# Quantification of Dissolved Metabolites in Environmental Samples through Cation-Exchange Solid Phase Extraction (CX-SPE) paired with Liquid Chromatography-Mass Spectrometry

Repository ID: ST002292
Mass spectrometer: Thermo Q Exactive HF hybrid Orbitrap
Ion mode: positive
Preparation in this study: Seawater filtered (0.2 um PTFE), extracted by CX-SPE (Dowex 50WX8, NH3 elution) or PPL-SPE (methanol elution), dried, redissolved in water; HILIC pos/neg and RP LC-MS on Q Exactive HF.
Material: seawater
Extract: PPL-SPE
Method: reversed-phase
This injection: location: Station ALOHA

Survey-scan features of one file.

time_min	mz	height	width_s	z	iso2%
2.12	344.228	1.8e7	4	1	2
2.12	349.183	5.6e6	4	1	-
2.12	327.202	4.5e6	3	1	-
2.12	372.259	3.7e6	3	1	1
2.17	358.207	5.3e6	3	1	2
2.17	386.239	9.8e5	4	1	-
2.17	341.181	9.2e5	3	1	-
2.18	363.163	9.6e5	3	1	-
2.18	182.985	8.3e5	503	-	-
2.22	273.237	7.5e5	5	-	-
2.22	209.165	1.1e6	4	1	-
2.22	453.344	8.9e5	3	1	-
2.23	227.175	8.2e7	5	1	1
2.23	100.113	2.0e6	7	1	-
2.23	249.157	5.5e6	5	1	-
2.23	272.233	4.6e6	5	-	-
2.23	475.326	8.9e5	4	1	-
2.24	151.035	6.7e5	227	-	-
2.25	113.964	2.1e6	227	-	-
2.25	384.223	9.9e5	4	1	-
2.36	116.107	1.4e6	4	1	-
2.39	418.265	2.5e6	4	1	2
2.41	423.220	9.0e5	5	1	-
2.57	192.115	5.9e5	4	1	31
2.58	194.154	1.8e6	4	1	-
2.59	314.217	2.1e6	5	1	-
2.59	319.173	1.3e6	6	1	-
2.59	342.249	5.8e5	6	1	-
2.79	371.228	2.3e6	5	-	-
2.79	389.258	2.0e6	5	1	-
2.81	388.254	1.2e7	5	-	-
2.81	416.286	2.2e6	5	1	3
2.82	393.210	4.0e6	7	1	-
2.90	402.234	3.5e6	4	1	2
2.91	171.102	5.9e5	10	-	-
2.94	153.091	1.0e6	6	1	-
2.95	228.069	6.6e5	274	-	-
2.96	163.133	1.1e6	4	1	-
2.97	95.086	5.0e6	4	1	-
2.97	141.091	2.1e6	4	1	-
2.97	181.084	1.5e6	4	1	-
2.97	159.102	6.0e5	4	1	-
3.05	196.091	9.7e5	4	-	-
3.05	150.085	8.4e5	4	-	-
3.10	95.086	7.6e6	4	1	-
3.10	159.102	1.2e6	4	1	-
3.10	141.091	2.3e6	6	1	-
3.10	181.084	2.2e6	4	1	-
3.16	259.148	1.2e6	93	-	-
3.16	113.096	1.1e6	4	1	-
3.20	462.291	3.0e6	4	1	4
3.20	467.247	9.4e5	5	1	3
3.34	135.097	1.4e6	4	1	-
3.49	358.244	1.1e6	5	1	-
3.55	273.167	8.9e5	8	1	-
3.55	251.185	8.5e5	9	-	-
3.64	432.281	1.6e7	4	1	3
3.64	415.254	2.6e6	4	1	3
3.64	460.312	2.4e6	4	1	3
3.65	437.236	3.1e6	5	1	3
3.71	446.260	4.0e6	3	1	3
3.73	217.107	2.6e6	4	1	-
3.73	234.134	6.4e5	4	1	-
3.73	262.165	9.3e5	4	1	-
3.73	239.089	7.2e5	4	1	-
3.75	489.302	9.4e5	3	1	-
3.75	472.276	7.0e5	3	1	-
3.85	506.318	6.2e6	3	1	4
3.85	511.273	1.3e6	3	1	4
3.85	534.349	7.8e5	3	1	6
3.86	489.291	8.9e5	3	1	4
4.03	165.091	7.1e5	3	1	-
4.04	183.102	9.4e5	4	1	-
4.04	392.205	8.1e5	4	1	29
4.12	402.270	8.4e5	4	1	-
4.15	476.307	2.9e7	3	1	3
4.15	459.280	4.4e6	3	1	4
4.15	504.338	3.6e6	3	1	4
4.15	481.263	3.6e6	4	1	4
4.16	386.239	6.1e5	3	1	-
4.18	516.302	7.7e5	3	1	-
4.19	533.329	1.2e6	3	1	4
4.22	490.286	3.5e6	3	1	4
4.23	383.153	4.0e6	3	1	3
4.26	550.344	7.9e6	3	1	5
4.26	555.299	1.1e6	3	1	4
4.26	533.318	1.1e6	3	1	5
4.26	578.375	6.6e5	3	1	7
4.43	273.181	1.6e6	3	1	-
4.50	520.333	3.0e7	3	1	4
4.50	503.307	4.5e6	3	1	4
4.50	548.365	3.0e6	3	1	5
4.51	525.289	4.2e6	4	1	4
4.51	577.355	1.1e6	3	1	4
4.56	109.102	2.7e6	4	1	-
4.56	195.099	1.0e6	3	1	-
4.56	155.107	1.8e6	3	1	-
4.56	436.231	1.3e6	3	1	27
4.57	594.370	5.6e6	3	1	6
4.57	577.344	8.1e5	3	1	7
4.57	534.313	2.9e6	2	1	5
4.57	599.326	6.7e5	3	1	6
4.62	340.260	9.6e5	3	1	-
4.70	197.117	1.2e6	3	1	-
4.74	109.102	2.4e6	3	1	-
4.74	287.197	1.7e6	3	1	-
4.74	173.117	1.2e6	3	1	-
4.74	155.107	1.1e6	3	1	-
4.75	195.099	8.3e5	3	1	-
4.78	166.080	1.1e6	3	1	-
4.79	564.359	2.1e7	3	1	6
4.79	547.333	3.1e6	3	1	5
4.79	569.315	3.0e6	3	1	5
4.79	592.391	1.6e6	3	1	7
4.80	198.128	4.0e7	3	1	1
4.80	91.055	3.4e6	3	1	-
4.80	181.101	7.6e5	3	1	13
4.81	638.396	2.2e6	3	1	8
4.86	578.339	1.4e6	2	1	6
4.91	181.102	1.7e7	3	1	2
4.91	134.090	3.7e6	4	1	5
4.91	151.055	2.4e6	3	2	-
4.91	135.097	2.2e6	4	1	-
4.91	133.084	1.9e6	3	1	16
4.91	182.106	1.7e6	3	1	-
4.91	171.568	1.6e6	3	2	-
4.91	180.096	1.5e6	4	-	-
4.93	171.149	1.5e6	9	-	-
4.93	372.250	9.4e5	2	1	-
4.94	480.258	2.1e6	3	1	29
5.02	608.386	5.6e6	3	1	7
5.02	591.359	7.2e5	3	1	-
5.02	613.341	8.1e5	4	1	7
5.06	309.227	9.1e5	6	1	-
5.07	331.209	6.6e5	8	-	-
5.13	209.201	1.1e6	21	-	-
5.23	118.087	1.1e6	946	-	-
5.24	524.284	2.0e6	2	1	31
5.32	150.085	2.7e6	3	1	-
5.33	149.060	8.2e5	3	1	-
5.33	233.079	6.1e5	3	1	-
5.39	151.091	1.7e6	3	1	-
5.43	418.291	6.5e5	3	1	-
5.44	373.234	3.7e6	3	1	2
5.48	568.310	1.1e6	2	1	29
5.81	240.150	1.5e6	4	1	4
5.82	171.138	1.1e6	3	1	-
5.86	200.147	6.1e5	88	-	-
6.00	154.990	2.5e6	619	1	-
6.00	213.178	6.3e5	3	2	-
6.00	145.035	5.8e5	453	-	-
6.01	453.343	9.7e7	3	1	3
6.01	475.326	3.0e7	2	1	4
6.01	227.175	1.7e7	2	2	-
6.01	498.402	1.6e7	3	1	4
6.01	470.370	8.9e6	3	1	4
6.01	111.040	4.0e6	268	-	-
6.01	246.149	2.4e6	3	2	-
6.01	90.526	1.2e6	309	-	-
6.01	537.296	7.3e5	3	1	-
6.03	97.992	5.6e6	591	1	-
6.09	187.133	9.3e5	3	1	-
6.17	268.170	2.9e6	3	1	2
6.18	144.138	5.7e5	4	1	-
6.28	95.050	1.1e6	51	-	-
6.38	285.106	9.1e5	3	1	5
6.71	209.201	6.6e5	64	-	-
6.90	298.157	9.6e5	2	1	3
7.03	192.138	6.6e5	3	1	-
7.08	185.154	3.3e6	3	1	-
7.08	298.157	8.4e5	3	1	5
7.12	95.050	8.7e5	3	-	-
7.15	302.115	9.9e5	3	1	-
7.15	257.058	6.6e5	3	1	-
7.15	274.084	5.8e5	3	1	-
7.16	95.050	9.1e5	15	-	-
7.23	158.154	4.4e6	3	1	-
7.60	172.170	5.9e5	3	1	-
7.70	95.050	9.9e5	4	-	-
7.72	180.073	8.5e5	4	2	-
7.72	188.062	1.3e7	4	2	-
7.72	118.065	9.4e6	631	1	-
7.72	208.575	3.0e6	4	2	-
7.72	274.090	2.4e6	3	2	-
7.72	278.027	1.8e6	4	1	5
7.72	339.069	1.2e6	4	1	5
7.72	196.048	8.4e5	4	2	-
7.72	189.060	6.0e5	4	2	-
7.73	319.054	1.2e6	4	1	5
7.73	167.549	6.7e5	4	2	-
7.82	276.015	1.3e6	13	-	-
7.86	123.041	1.0e6	25	-	-
7.95	226.180	1.1e6	6	1	-
7.95	244.191	1.0e6	6	1	-
8.01	149.024	1.8e6	9	1	-
8.01	177.055	7.6e5	7	1	-
8.01	223.097	6.3e5	6	1	-
8.11	199.169	7.7e5	3	1	-
8.16	182.136	6.9e5	72	-	-
8.21	123.041	9.9e5	223	-	-
